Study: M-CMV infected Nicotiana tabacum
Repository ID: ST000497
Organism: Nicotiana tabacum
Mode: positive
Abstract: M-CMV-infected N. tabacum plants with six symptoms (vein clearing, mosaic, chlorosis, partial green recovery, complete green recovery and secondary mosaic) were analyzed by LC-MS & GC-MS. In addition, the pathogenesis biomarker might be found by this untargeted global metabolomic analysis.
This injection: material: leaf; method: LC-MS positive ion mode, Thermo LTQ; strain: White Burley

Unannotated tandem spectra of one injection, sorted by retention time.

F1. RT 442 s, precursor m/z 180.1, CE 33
- 133.9;999
- 133.0;656
- 163.0;643
- 135.0;217
- 161.8;152
- 160.9;116
- 131.9;62
- 151.1;36
- 180.0;34
- 123.1;27
- 152.1;22
- 136.1;15
- 147.0;12

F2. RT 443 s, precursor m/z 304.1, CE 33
- 286.9;999
- 199.0;202
- 286.3;126
- 285.3;21
- 111.1;21

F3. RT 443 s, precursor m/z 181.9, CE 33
- 134.0;999
- 133.0;484
- 135.1;359
- 164.0;237
- 163.2;90
- 136.0;49
- 165.1;36
- 162.0;36
- 160.9;22
- 182.0;11
- 180.0;11
- 153.1;11

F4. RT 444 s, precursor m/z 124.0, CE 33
- 106.8;999
- 124.0;543
- 67.8;75
- 105.9;38
- 94.8;16
- 56.9;13

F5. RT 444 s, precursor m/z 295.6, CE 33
- 276.9;999
- 278.1;783
- 263.0;422
- 279.2;349
- 281.1;222
- 211.9;192
- 280.4;169
- 249.1;133
- 266.8;120
- 259.4;117
- 295.9;117
- 235.3;105
- 282.2;103
- 210.8;101
- 295.2;89
- 251.0;70
- 254.0;63
- 100.6;54
- 268.2;54
- 261.1;53
- 197.0;53
- 245.3;50

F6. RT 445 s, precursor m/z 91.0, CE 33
- 90.8;999
- 72.8;69
- 74.0;41

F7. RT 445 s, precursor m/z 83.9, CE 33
- 83.8;999
- 81.0;1

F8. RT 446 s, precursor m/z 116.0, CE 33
- 83.9;999
- 116.0;651
- 96.9;72
- 88.1;29
- 86.9;23
- 97.9;22
- 98.8;21
- 56.0;17
- 73.9;15

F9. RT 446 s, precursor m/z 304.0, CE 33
- 286.9;999
- 199.2;226
- 286.2;162
- 285.1;32
- 111.1;18

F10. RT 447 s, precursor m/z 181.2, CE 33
- 134.1;999
- 133.1;586
- 135.0;370
- 163.0;251
- 162.0;72
- 164.1;55
- 136.2;44
- 132.0;35
- 160.8;33
- 180.9;15
- 148.9;12
- 152.1;12

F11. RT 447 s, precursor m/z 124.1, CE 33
- 106.9;999
- 124.0;603
- 67.8;78
- 105.9;49
- 105.1;14
- 94.9;12
- 57.0;12

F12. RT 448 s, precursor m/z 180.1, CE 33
- 163.0;999
- 133.9;846
- 133.0;725
- 135.0;308
- 161.9;270
- 160.9;138
- 132.0;88
- 151.0;77
- 180.0;53
- 123.2;52
- 152.1;40
- 136.0;36
- 146.9;34
- 145.0;24
- 136.9;18
- 153.1;13
- 149.1;13
- 109.0;12
- 148.0;12
- 121.1;10

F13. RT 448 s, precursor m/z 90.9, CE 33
- 91.0;999
- 72.9;66

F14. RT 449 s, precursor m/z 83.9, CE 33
- 83.9;999

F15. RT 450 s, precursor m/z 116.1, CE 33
- 84.0;999
- 116.0;673
- 96.8;59
- 98.9;28
- 97.8;26
- 86.9;25
- 87.9;23
- 74.0;19
- 84.9;16
- 55.9;14

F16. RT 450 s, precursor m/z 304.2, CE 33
- 287.0;999
- 286.4;442
- 199.1;239
- 110.8;25
- 287.7;14
